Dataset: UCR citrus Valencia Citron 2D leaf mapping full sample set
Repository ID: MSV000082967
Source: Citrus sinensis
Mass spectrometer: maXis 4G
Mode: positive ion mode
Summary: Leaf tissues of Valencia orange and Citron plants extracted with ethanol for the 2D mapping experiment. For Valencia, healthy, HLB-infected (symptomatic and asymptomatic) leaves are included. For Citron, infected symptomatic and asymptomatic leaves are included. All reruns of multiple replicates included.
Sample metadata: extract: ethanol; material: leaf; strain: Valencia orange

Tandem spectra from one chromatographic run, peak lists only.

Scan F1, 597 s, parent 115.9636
 m/z (Th)       int
===================
   82.996       114
   91.999       999
   92.109        92
   92.999       427
  101.004       202
  104.006       136
  104.941        70
  105.007       229
  115.961       255

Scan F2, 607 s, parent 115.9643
 m/z (Th)       int
===================
   83.993       864
   91.999       999
   92.998       648
   95.008       486
   98.060       283
  102.947       216
  104.008       742
  108.950       216

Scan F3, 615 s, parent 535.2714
 m/z (Th)       int
===================
  405.214        58
  419.222       115
  433.206        36
  433.240        60
  434.227        31
  435.251        83
  447.217       132
  448.217        46
  461.231        18
  491.244        19
  506.233        38
  507.278        69
  508.265        41
  535.273       999

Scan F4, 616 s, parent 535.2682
 m/z (Th)       int
===================
  419.218        94
  420.229        41
  433.239        42
  434.202        27
  434.252        50
  435.252       101
  447.219        93
  447.264        64
  448.215        47
  461.234        37
  463.281        35
  468.069        29
  507.277        56
  535.269       999

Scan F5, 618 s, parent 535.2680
 m/z (Th)       int
===================
  328.187        92
  377.153        59
  397.046        59
  405.206        80
  407.204        83
  419.221       121
  420.233        76
  433.216        97
  435.253       104
  447.222       286
  506.222       102
  507.273       227
  532.929        64
  535.265       999

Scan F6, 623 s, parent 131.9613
 m/z (Th)       int
===================
  103.959        22
  121.942        36
  121.966       999
  123.963       106
  131.963       133

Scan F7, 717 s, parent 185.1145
 m/z (Th)       int
===================
   84.043        81
   84.959       113
  114.936        99
  115.963        95
  117.981        88
  123.961        81
  123.974       134
  132.965       106
  140.994       113
  161.971       162
  162.992       155
  163.987       148
  183.088       117
  185.117       999

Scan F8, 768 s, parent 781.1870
 m/z (Th)       int
===================
  167.058        71
  198.963        48
  223.064        86
  224.065        75
  226.042        55
  285.010        67
  297.091        70
  299.061        93
  356.078        72
  371.095       187
  373.099        58
  445.121        68
  506.116        58
  781.187       999

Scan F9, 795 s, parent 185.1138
 m/z (Th)       int
===================
  114.957        65
  117.979        61
  143.957       145
  144.059        55
  145.953        95
  150.974        34
  161.970       289
  162.989        77
  163.965        61
  163.988        58
  172.976        89
  173.983        83
  179.979        61
  185.113       999

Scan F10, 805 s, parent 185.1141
 m/z (Th)       int
===================
  115.966       156
  116.952       106
  121.979        86
  122.959       139
  128.103       111
  143.955        98
  161.969       311
  162.985       180
  163.002        94
  163.982        82
  173.941       135
  173.986        94
  179.982        82
  185.116       999

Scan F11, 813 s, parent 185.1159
 m/z (Th)       int
===================
   97.062        80
  114.957        87
  117.981       150
  127.936        80
  127.981        90
  132.979        83
  140.975        57
  143.961        67
  158.953        87
  160.985        77
  161.971       226
  162.988       133
  170.971        73
  185.114       999

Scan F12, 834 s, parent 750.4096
 m/z (Th)       int
===================
  219.091        61
  319.039        58
  333.070        45
  387.208        38
  471.152        56
  489.195        44
  693.349       144
  694.354       103
  695.353        67
  709.382       999
  710.385       357
  711.382       481
  712.390        87
  713.389        57

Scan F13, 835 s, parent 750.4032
 m/z (Th)       int
===================
  175.111        76
  219.096        95
  317.039        52
  333.061        71
  487.187        55
  488.172        50
  693.343       101
  694.372        79
  695.360       152
  709.380       999
  710.386       554
  711.382       491
  711.452        58
  712.387       144

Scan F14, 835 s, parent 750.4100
 m/z (Th)       int
===================
  301.036        38
  331.139        65
  333.064        38
  335.065        46
  450.134        39
  471.149        51
  631.425        40
  693.361       146
  694.357        61
  695.338        89
  709.381       999
  710.384       369
  711.382       510
  712.376       134

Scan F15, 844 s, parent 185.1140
 m/z (Th)       int
===================
   90.976       139
  128.978       134
  132.965       114
  140.993       278
  143.956       169
  144.963       159
  161.971       507
  162.994       308
  163.966       149
  163.982       164
  172.966       109
  173.998        99
  181.975       149
  185.114       999

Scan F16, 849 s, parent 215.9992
 m/z (Th)       int
===================
   87.975       253
  133.931        55
  143.957        76
  148.975        38
  173.989       999
  192.995        66
  193.993        87

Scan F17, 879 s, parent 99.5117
 m/z (Th)       int
===================
   76.940       105
   88.005       530
   97.008       999
   98.007       403

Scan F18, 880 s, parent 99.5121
 m/z (Th)       int
===================
   78.999        48
   79.997       130
   83.998       149
   88.004       666
   89.001       268
   91.964        52
   93.002       128
   96.011        65
   97.009       999
   97.926        26
   98.006       547

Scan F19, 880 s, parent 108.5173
 m/z (Th)       int
===================
   77.003        96
   78.001       170
   80.937       144
   86.006        52
   87.005       217
   88.003       413
   97.009       151
   98.014       999
   98.940       103
   99.016       166
  107.013        48

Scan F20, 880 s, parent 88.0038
 m/z (Th)       int
===================
   80.939       237
   86.010       999

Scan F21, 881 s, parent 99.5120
 m/z (Th)       int
===================
   78.998       159
   83.998        42
   87.003       225
   88.004       263
   89.007        79
   89.998        34
   93.999        50
   96.008        79
   97.010       999
   97.873        49
   98.007       230

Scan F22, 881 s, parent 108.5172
 m/z (Th)       int
===================
   77.999       471
   80.931       455
   82.998       268
   87.002       975
   89.007       235
   90.935       122
   90.947       162
   93.956       138
   94.994       187
   96.004       219
   98.013       999
   98.948       374

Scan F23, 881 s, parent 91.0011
 m/z (Th)       int
===================
   78.998       165
   79.996        25
   82.992        45
   83.997       124
   87.006        33
   87.869        33
   88.004       999
   89.001       247

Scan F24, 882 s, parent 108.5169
 m/z (Th)       int
===================
   77.998       300
   80.926        45
   80.940        71
   82.929       128
   86.003       165
   87.005       999
   95.009       113
   96.007       188
   96.024       158
   98.950       143
   99.947       192
  106.034       135

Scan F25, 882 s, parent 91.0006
 m/z (Th)       int
===================
   78.998       361
   80.928        65
   84.995        83
   86.938        68
   87.005        62
   88.004       999
   88.022       179
   89.004       151
   91.000       176

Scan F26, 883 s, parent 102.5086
 m/z (Th)       int
===================
   79.017       274
   80.020        59
   81.996        57
   82.024        38
   88.023       999
   89.025        59
   91.002       408
   91.996       101
   97.029       302
   99.003        44
  100.006       300
  100.034        44

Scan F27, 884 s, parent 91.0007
 m/z (Th)       int
===================
   78.998       486
   79.017       321
   85.020       229
   87.003       202
   88.002       999
   88.024       312
   89.001       834

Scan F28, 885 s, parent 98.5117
 m/z (Th)       int
===================
   77.999       248
   79.946        49
   87.004       999
   88.020        82
   89.004        71
   90.988        65
   96.009       480
   97.012        79

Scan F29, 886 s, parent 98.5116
 m/z (Th)       int
===================
   83.995        86
   87.004       999
   88.002       221
   89.026        69
   90.954        49
   94.096        72
   96.009       400
   97.007        84

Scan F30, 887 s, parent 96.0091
 m/z (Th)       int
===================
   92.502       172
   92.929        59
   92.998       999

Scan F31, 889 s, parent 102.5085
 m/z (Th)       int
===================
   77.015       114
   79.018       952
   88.023       999
   91.002        93
   91.026        96
   97.027       370
  100.007        58
  100.029       105

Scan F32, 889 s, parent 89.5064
 m/z (Th)       int
===================
   77.999       231
   86.006        72
   86.983        21
   87.003       999

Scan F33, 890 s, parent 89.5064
 m/z (Th)       int
===================
   77.999       135
   82.993        37
   86.005        46
   86.979        24
   87.003       999
   88.005        38

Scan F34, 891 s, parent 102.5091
 m/z (Th)       int
===================
   79.019       203
   81.995        31
   88.022       999
   97.029       297
   99.005        29
  100.005        68

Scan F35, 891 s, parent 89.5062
 m/z (Th)       int
===================
   77.998        91
   86.006        38
   87.003       999

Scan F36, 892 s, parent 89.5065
 m/z (Th)       int
===================
   78.000       100
   86.005        75
   87.004       999
   88.003        35

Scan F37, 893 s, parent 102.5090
 m/z (Th)       int
===================
   79.018       553
   84.960        65
   88.023       999
   99.004        83
  100.030        68

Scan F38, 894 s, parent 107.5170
 m/z (Th)       int
===================
   76.997       247
   87.005       301
   88.947       462
   95.014       999
   97.023       559
   97.951       258
   98.945       183

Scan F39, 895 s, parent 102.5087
 m/z (Th)       int
===================
   79.019       314
   80.003        83
   81.030       132
   88.023       999
   89.024       116
   91.002       145
   97.028       260

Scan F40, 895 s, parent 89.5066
 m/z (Th)       int
===================
   77.998        95
   86.009        52
   87.004       999

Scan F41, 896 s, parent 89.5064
 m/z (Th)       int
===================
   77.998       103
   86.006        76
   87.003       999
   88.004        75

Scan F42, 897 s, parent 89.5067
 m/z (Th)       int
===================
   77.999       110
   82.995        27
   86.005       118
   87.004       999

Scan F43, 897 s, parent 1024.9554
 m/z (Th)       int
===================
  523.952        48
  543.952        47
  586.988        43
  657.980        66
  789.985        41
  790.993        62
  831.925        61
  902.011        50
 1001.670        49
 1001.940       999
 1002.945       168
 1003.944       411
 1011.931        61
 1024.958       455

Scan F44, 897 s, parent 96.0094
 m/z (Th)       int
===================
   76.002        48
   77.001        32
   77.999       337
   83.019        36
   86.007        78
   87.004       999
   88.003        46
   88.025        53
   88.953        24
   89.002        85
   90.947        73
   91.998        32
   96.008       260

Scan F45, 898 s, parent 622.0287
 m/z (Th)       int
===================
  131.954        64
  174.908        53
  216.850        67
  223.941        64
  243.955        70
  245.953        67
  289.930        75
  309.952        59
  310.996        59
  331.942        56
  477.983        70
  543.953        59
  559.124        61
  622.031       999

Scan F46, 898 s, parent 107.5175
 m/z (Th)       int
===================
   77.999       111
   85.945        54
   87.003       999
   87.122        46
   90.948       259
   96.009       230
   98.939        57
   99.010        97
   99.948       433
  100.943       111

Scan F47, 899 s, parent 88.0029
 m/z (Th)       int
===================
   77.002       106
   77.998       999
   82.987        86
   86.004       131

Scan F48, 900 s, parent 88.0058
 m/z (Th)       int
===================
   77.999       999
   81.937       345
   83.936       140

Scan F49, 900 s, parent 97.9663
 m/z (Th)       int
===================
   77.997       464
   87.003       999
   88.005       252
   90.993        85
   96.009       122
